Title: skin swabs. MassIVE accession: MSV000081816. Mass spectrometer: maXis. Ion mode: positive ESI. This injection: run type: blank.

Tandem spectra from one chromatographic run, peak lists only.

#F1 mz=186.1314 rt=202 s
ions <- data.frame(mz = c(102.0147, 127.0949, 128.0964, 128.9565, 132.8893, 142.0049, 142.0833, 145.1064, 145.1455, 145.9326, 146.1075, 163.1178, 167.9961, 179.0717, 181.1286, 181.9539, 184.1660, 186.1332),
  intensity = c(130, 218, 373, 180, 178, 175, 178, 295, 193, 135, 238, 999, 188, 285, 436, 288, 218, 924))

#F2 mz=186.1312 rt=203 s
ions <- data.frame(mz = c(83.0878, 101.0462, 127.0912, 128.1067, 145.1022, 163.1150, 186.1295),
  intensity = c(185, 338, 230, 187, 367, 723, 999))

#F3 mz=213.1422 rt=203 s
ions <- data.frame(mz = c(111.0341, 127.0292, 153.0535, 170.9830, 197.1148, 213.1429),
  intensity = c(51, 327, 206, 162, 199, 999))

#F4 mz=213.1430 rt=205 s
ions <- data.frame(mz = c(127.0300, 197.1033, 213.1452),
  intensity = c(180, 246, 999))

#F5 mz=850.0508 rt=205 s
ions <- data.frame(mz = c(216.9543, 228.1215, 229.1260, 408.2720, 448.2285, 471.9613, 521.1872, 524.0005, 560.9199, 571.7410, 655.9479, 694.0104, 730.7561, 787.8544, 807.8785, 807.9957, 808.0981, 850.0516),
  intensity = c(110, 345, 212, 104, 150, 115, 98, 110, 96, 98, 89, 140, 144, 89, 110, 999, 227, 129))

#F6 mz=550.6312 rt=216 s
ions <- data.frame(mz = c(113.9688, 115.9573, 143.9680, 268.9869, 279.8943, 295.1932, 309.8589, 343.0004, 356.9140, 370.0095, 386.9728, 391.0368, 416.8571, 442.4807, 466.0023, 493.0004, 538.4946, 550.6279),
  intensity = c(80, 58, 67, 48, 42, 58, 90, 118, 38, 122, 53, 35, 76, 112, 69, 84, 39, 999))

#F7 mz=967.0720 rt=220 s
ions <- data.frame(mz = c(789.9829, 922.0140, 923.0154, 924.0361),
  intensity = c(113, 999, 157, 41))

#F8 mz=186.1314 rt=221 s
ions <- data.frame(mz = c(99.0651, 101.0385, 102.0371, 116.9713, 123.0804, 126.9886, 127.0960, 143.9966, 145.1063, 146.1100, 161.9718, 163.1168, 163.9992, 181.1265, 184.0956, 186.1347),
  intensity = c(139, 97, 91, 130, 114, 117, 364, 159, 256, 130, 97, 999, 105, 290, 111, 983))

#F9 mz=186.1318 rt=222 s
ions <- data.frame(mz = c(89.0417, 93.0410, 99.0639, 127.0962, 128.9522, 128.9779, 142.0815, 145.1040, 146.1044, 158.1219, 163.1154, 163.9437, 164.1112, 181.1306, 186.1321),
  intensity = c(93, 139, 117, 188, 65, 96, 72, 692, 75, 53, 999, 67, 180, 75, 687))

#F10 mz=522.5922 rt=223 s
ions <- data.frame(mz = c(226.1076, 256.9271, 304.0429, 305.8146, 305.9230, 322.0445, 332.7851, 346.0126, 353.8521, 416.0236, 423.9503, 426.8177, 449.8933, 479.9812, 481.3470, 522.5977),
  intensity = c(157, 235, 195, 84, 57, 208, 184, 144, 89, 184, 203, 160, 195, 65, 154, 999))

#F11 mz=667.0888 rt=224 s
ions <- data.frame(mz = c(212.9125, 228.9124, 246.9287, 284.1428, 289.9375, 372.8610, 414.9768, 490.8973, 495.1540, 588.7152, 590.6139, 609.7906, 622.0345, 622.9464, 623.0375, 624.0402, 628.9625),
  intensity = c(89, 79, 74, 65, 77, 55, 56, 69, 60, 65, 60, 46, 999, 45, 229, 75, 40))

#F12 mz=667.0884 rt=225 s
ions <- data.frame(mz = c(168.0018, 252.9223, 267.9349, 290.9262, 335.9808, 351.1424, 357.9720, 391.9896, 393.9467, 436.9628, 477.9948, 481.1676, 540.0009, 540.9490, 569.0214, 622.0256, 623.0212, 650.0570),
  intensity = c(78, 50, 67, 80, 63, 52, 58, 62, 55, 54, 115, 54, 59, 75, 61, 999, 252, 63))

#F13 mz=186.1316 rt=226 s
ions <- data.frame(mz = c(75.0261, 127.0933, 143.9563, 145.1012, 145.9476, 146.1083, 163.1160, 164.1169, 168.1222, 186.1302),
  intensity = c(75, 94, 48, 220, 63, 50, 371, 71, 45, 999))

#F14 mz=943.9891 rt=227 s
ions <- data.frame(mz = c(96.9228, 203.1133, 222.9837, 226.0972, 294.0627, 320.1261, 374.7879, 391.1751, 392.0508, 405.2054, 431.7085, 553.8196, 577.7733, 583.6714, 701.5302, 738.4740, 760.9392, 943.9874),
  intensity = c(204, 380, 236, 166, 249, 230, 198, 185, 230, 220, 227, 233, 195, 198, 201, 172, 201, 999))

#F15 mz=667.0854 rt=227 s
ions <- data.frame(mz = c(141.0746, 228.1173, 267.9408, 272.9415, 302.0587, 322.8321, 332.9557, 390.0616, 415.9567, 467.7888, 477.9821, 506.9494, 523.2442, 584.7814, 591.6349, 620.5390, 622.0324, 623.0356),
  intensity = c(74, 91, 126, 117, 79, 50, 45, 65, 61, 55, 61, 45, 57, 68, 95, 61, 999, 178))

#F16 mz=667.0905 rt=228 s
ions <- data.frame(mz = c(176.1160, 224.0142, 248.7975, 265.9442, 307.9629, 327.9568, 332.9467, 339.0773, 391.9379, 446.9679, 457.9638, 478.9942, 523.0988, 613.7957, 622.0279, 622.9753, 623.0317, 624.0460),
  intensity = c(89, 76, 101, 83, 113, 54, 90, 63, 110, 74, 73, 69, 49, 52, 999, 90, 178, 45))

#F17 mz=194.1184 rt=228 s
ions <- data.frame(mz = c(83.0246, 107.8566, 110.9767, 133.9252, 194.1194),
  intensity = c(186, 44, 181, 188, 999))

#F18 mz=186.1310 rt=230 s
ions <- data.frame(mz = c(75.0252, 89.0447, 99.0666, 101.9500, 127.0930, 143.9633, 143.9940, 144.9939, 145.1055, 163.1174, 163.9590, 164.1172, 165.1104, 186.1304),
  intensity = c(160, 165, 241, 182, 294, 151, 239, 167, 740, 676, 125, 323, 222, 999))

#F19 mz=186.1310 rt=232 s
ions <- data.frame(mz = c(99.0554, 99.9687, 122.0737, 123.1150, 127.0966, 141.9625, 143.9619, 145.1052, 145.9379, 146.1069, 151.9145, 154.1854, 158.1000, 163.1174, 163.9543, 164.1123, 186.1294),
  intensity = c(125, 109, 92, 67, 177, 124, 166, 431, 141, 156, 85, 90, 96, 999, 131, 102, 897))

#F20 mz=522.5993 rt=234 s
ions <- data.frame(mz = c(84.8655, 228.1247, 250.8058, 255.1011, 322.8665, 332.3089, 362.4427, 372.9339, 416.6732, 479.8526, 507.5017),
  intensity = c(189, 557, 778, 442, 978, 747, 189, 221, 999, 662, 715))

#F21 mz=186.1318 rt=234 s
ions <- data.frame(mz = c(75.0265, 99.0625, 100.0640, 119.9645, 127.0954, 127.9813, 140.0865, 144.9199, 145.1079, 145.9319, 146.1036, 163.0351, 163.1135, 163.1840, 164.1203, 186.1318),
  intensity = c(109, 90, 106, 97, 334, 79, 160, 75, 434, 78, 106, 99, 644, 110, 172, 999))

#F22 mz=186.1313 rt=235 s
ions <- data.frame(mz = c(99.0620, 127.0950, 130.0885, 130.1238, 145.1024, 163.1158, 163.9426, 164.1147, 181.1230, 186.1294),
  intensity = c(58, 251, 83, 61, 388, 999, 50, 108, 181, 768))

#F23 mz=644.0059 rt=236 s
ions <- data.frame(mz = c(125.0384, 202.0506, 237.8980, 283.9526, 381.8228, 437.0684, 454.0382, 477.0391, 486.1794, 488.7448, 527.8472, 530.9136, 553.8338, 602.9297, 624.9807, 631.1165, 644.0035),
  intensity = c(357, 344, 52, 77, 263, 185, 241, 366, 77, 431, 220, 284, 172, 112, 134, 90, 999))

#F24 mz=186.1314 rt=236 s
ions <- data.frame(mz = c(89.0423, 117.9770, 119.9816, 121.0736, 127.0981, 130.1194, 145.1059, 145.9294, 145.9521, 146.1020, 161.9451, 163.1161, 164.1185, 167.1079, 181.1240, 186.1312),
  intensity = c(67, 52, 79, 83, 96, 110, 496, 141, 175, 92, 79, 603, 114, 62, 72, 999))

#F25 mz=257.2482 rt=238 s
ions <- data.frame(mz = c(80.9460, 89.0595, 124.0327, 177.1643, 187.1623, 201.1905, 237.2206, 257.2515),
  intensity = c(82, 113, 127, 110, 39, 118, 103, 999))

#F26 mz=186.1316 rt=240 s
ions <- data.frame(mz = c(75.0320, 80.9496, 99.0630, 99.0736, 127.0968, 128.0966, 128.9487, 130.0891, 140.9949, 143.9598, 145.1060, 145.9265, 146.1107, 163.1147, 164.1156, 168.1027, 181.1336, 186.1301),
  intensity = c(61, 71, 119, 92, 205, 57, 49, 67, 77, 130, 569, 59, 42, 999, 131, 52, 89, 890))

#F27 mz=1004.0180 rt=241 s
ions <- data.frame(mz = c(84.0263, 170.0224, 228.1184, 231.1462, 256.8170, 337.0241, 349.1110, 372.9831, 413.2683, 484.0547, 521.2899, 714.4077, 855.6273, 867.3593, 910.7174, 943.7599, 943.9975, 944.9831),
  intensity = c(298, 193, 578, 374, 200, 214, 287, 301, 229, 193, 200, 200, 196, 305, 182, 261, 999, 298))

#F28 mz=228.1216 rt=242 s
ions <- data.frame(mz = c(182.1492, 228.1200),
  intensity = c(145, 999))

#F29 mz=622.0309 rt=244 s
ions <- data.frame(mz = c(245.9351, 246.9261, 265.9452, 270.9227, 272.9365, 274.9308, 286.9467, 291.9798, 331.9507, 393.9854, 395.9590, 413.9894, 475.9190, 475.9936, 500.9733, 539.9978, 541.4443, 622.0287),
  intensity = c(31, 28, 43, 34, 32, 38, 44, 32, 33, 51, 47, 38, 46, 42, 29, 130, 46, 999))

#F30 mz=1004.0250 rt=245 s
ions <- data.frame(mz = c(84.9133, 302.1512, 410.6516, 472.8037, 622.8157, 685.3555, 765.0151, 778.9338, 791.7193, 819.1986, 910.6595, 943.9935, 944.9714, 945.8549, 948.4750, 956.6360, 969.8806, 972.8245),
  intensity = c(177, 184, 144, 70, 114, 105, 57, 157, 111, 127, 155, 999, 210, 151, 352, 111, 59, 61))
